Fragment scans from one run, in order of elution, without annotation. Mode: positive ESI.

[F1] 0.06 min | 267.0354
m/z 73.0475(10000) | 91.0579(7895) | 227.0216(1104) | 229.0015(2080) | 245.9412(1063) | 247.0121(1715) | 252.9837(2847) | 265.0213(1905)

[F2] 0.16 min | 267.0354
m/z 73.0474(10000) | 91.0579(9023) | 103.9830(1501) | 229.0014(4731) | 252.9821(3911) | 259.2998(1282) | 265.0194(3064) | 267.0321(2845)

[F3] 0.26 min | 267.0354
m/z 73.0474(10000) | 91.0575(8292) | 163.1803(1003) | 220.8970(3378) | 225.0442(1358) | 229.0020(3963) | 252.9837(2704) | 265.0196(2228) | 267.0332(2456)

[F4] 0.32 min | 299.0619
m/z 73.0471(471) | 84.9598(296) | 149.9407(420) | 168.9674(311) | 193.1970(339) | 219.7866(1071) | 266.9988(636) | 281.0513(597) | 283.0307(1637) | 299.0617(10000)

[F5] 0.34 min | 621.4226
m/z 74.0971(10000) | 147.1857(956) | 183.1624(5337) | 185.1596(1273) | 303.3298(173)

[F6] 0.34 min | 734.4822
m/z 74.0970(10000) | 75.1007(136) | 124.9574(133) | 147.1857(1340) | 183.1623(5322) | 184.1651(339) | 185.1592(4780) | 186.1628(170) | 294.2247(392)

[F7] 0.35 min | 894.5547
m/z 74.0970(8838) | 147.1857(1581) | 183.1624(10000) | 185.1593(3254) | 292.2278(809) | 294.2257(787) | 303.3271(784) | 401.2940(1525) | 403.2911(2646) | 654.1141(340)

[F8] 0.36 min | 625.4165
m/z 74.0971(10000) | 75.1004(424) | 130.8425(272) | 147.1865(949) | 183.1628(2275) | 185.1593(3699)

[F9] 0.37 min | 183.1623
m/z 57.0707(805) | 72.9378(879) | 74.0971(10000) | 102.9487(805) | 113.9641(2012) | 131.9745(842) | 132.9590(513) | 155.9749(1986) | 159.9690(629) | 177.9566(808)

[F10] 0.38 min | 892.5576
m/z 74.0970(6558) | 99.9854(326) | 105.1390(306) | 147.1855(1392) | 183.1621(10000) | 185.1592(1229) | 292.2263(597) | 401.2939(1649) | 403.2896(1305) | 806.2274(354)

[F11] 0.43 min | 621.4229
m/z 57.0705(174) | 74.0971(10000) | 147.1856(1014) | 183.1624(5029) | 185.1592(1223) | 303.3192(180)

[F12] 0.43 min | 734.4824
m/z 74.0970(10000) | 75.1003(282) | 147.1854(1317) | 183.1624(4902) | 184.1646(298) | 185.1593(4595) | 186.1604(188) | 292.2283(200) | 294.2263(411) | 296.2224(207)

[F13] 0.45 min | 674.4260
m/z 74.0971(10000) | 147.1856(1692) | 183.1622(7778) | 185.1592(1860) | 217.1667(4810) | 303.3155(802) | 335.3459(742)

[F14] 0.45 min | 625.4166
m/z 74.0971(10000) | 147.1853(919) | 183.1623(2316) | 185.1596(3994) | 272.1841(314) | 416.2540(304)

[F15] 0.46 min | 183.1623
m/z 57.0706(842) | 72.9378(778) | 74.0970(10000) | 102.9485(453) | 113.9640(1514) | 131.9743(959) | 155.9747(1406) | 159.9453(409) | 159.9693(479) | 177.9570(643)

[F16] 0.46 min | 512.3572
m/z 74.0970(10000) | 183.1626(2433) | 185.1596(1000) | 219.0312(1837) | 475.0461(457)

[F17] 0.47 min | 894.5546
m/z 74.0971(8584) | 82.0940(444) | 147.1857(2379) | 183.1623(10000) | 185.1596(3293) | 292.2256(797) | 294.2253(723) | 401.2924(1685) | 403.2898(2446) | 405.2866(501)

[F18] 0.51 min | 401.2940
m/z 74.0971(1769) | 190.9883(980) | 218.9837(10000) | 219.9844(1890) | 240.9531(3135) | 258.9637(8481) | 259.9642(1812) | 276.9735(1288) | 372.9441(5547) | 373.9459(1976)

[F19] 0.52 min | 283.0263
m/z 186.0611(297) | 187.0635(340) | 190.9888(1149) | 191.9899(327) | 200.9727(803) | 218.9837(10000) | 219.9848(1382) | 232.0153(1709) | 259.9654(493) | 260.0104(1460)

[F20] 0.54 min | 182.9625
m/z 98.9782(919) | 104.0196(314) | 116.9886(2068) | 126.9728(452) | 134.9990(5493) | 144.9833(1550) | 153.0095(3284) | 160.0821(641) | 162.9938(10000) | 172.9781(1039)

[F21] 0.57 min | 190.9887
m/z 82.0144(1205) | 86.9932(1646) | 100.0247(2157) | 105.0037(1405) | 110.0090(1577) | 128.0194(10000) | 129.0206(1417) | 146.0299(2627) | 185.9855(1918) | 190.9887(2313)

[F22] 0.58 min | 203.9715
m/z 83.0149(2749) | 100.0248(2069) | 101.0256(7573) | 119.0361(3044) | 165.9924(905) | 179.9811(900) | 180.9821(4797) | 193.9875(3162) | 197.9917(1602) | 198.9927(10000)

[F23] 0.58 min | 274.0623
m/z 193.9879(1903) | 218.9834(2827) | 227.9387(2161) | 234.9447(1562) | 242.9508(2433) | 244.9485(3162) | 245.9501(10000) | 262.9596(1489) | 263.9597(3586) | 268.9687(2435)

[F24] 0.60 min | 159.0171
m/z 58.9541(1182) | 64.0165(104) | 99.9803(2167) | 117.9907(7725) | 118.0351(134) | 136.0011(10000) | 136.0459(123) | 141.0064(229) | 154.0116(1250) | 159.0175(437)

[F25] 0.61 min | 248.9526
m/z 80.9484(1404) | 82.9453(1002) | 96.9222(3108) | 128.0194(5635) | 130.0169(2888) | 146.0299(1316) | 202.9207(10000) | 220.9314(6138) | 225.9367(3792) | 243.9477(2124)

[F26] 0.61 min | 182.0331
m/z 58.9540(1416) | 94.9751(237) | 99.9803(2893) | 104.9010(173) | 117.9907(10000) | 121.0261(172) | 136.0011(9917) | 141.0068(437) | 159.0175(1047) | 163.9375(235)

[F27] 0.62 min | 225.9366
m/z 110.0093(919) | 128.0194(5420) | 130.0166(2881) | 146.0299(1544) | 148.0266(926) | 179.9512(963) | 202.9206(10000) | 220.9312(6743) | 220.9811(1516) | 225.9367(2520)

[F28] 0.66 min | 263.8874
m/z 51.9147(217) | 54.0015(205) | 64.0165(10000) | 80.9484(1261) | 82.9454(685) | 146.0295(330) | 246.1109(246) | 258.8809(452)

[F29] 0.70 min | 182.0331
m/z 58.9540(1092) | 84.0119(161) | 94.9754(155) | 99.9803(2600) | 102.0222(506) | 117.9908(9331) | 120.0323(205) | 136.0011(10000) | 141.0067(559) | 159.0168(1335)

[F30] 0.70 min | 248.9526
m/z 80.9484(1415) | 96.9222(3738) | 110.0093(1034) | 128.0194(6499) | 130.0168(2477) | 202.9206(10000) | 211.9523(1104) | 220.9310(7573) | 225.9363(4204) | 243.9474(2137)

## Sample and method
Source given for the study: environmental samples
Instrument: Q Exactive
Preparation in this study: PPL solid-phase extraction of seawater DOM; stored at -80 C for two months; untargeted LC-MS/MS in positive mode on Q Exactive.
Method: LC-MS/MS positive mode, Q Exactive
Material: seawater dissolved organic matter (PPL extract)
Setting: CTD cast seawater
Study: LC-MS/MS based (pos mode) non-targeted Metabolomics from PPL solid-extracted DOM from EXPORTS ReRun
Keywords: dom, EXPORTS, Marine Metabolomics
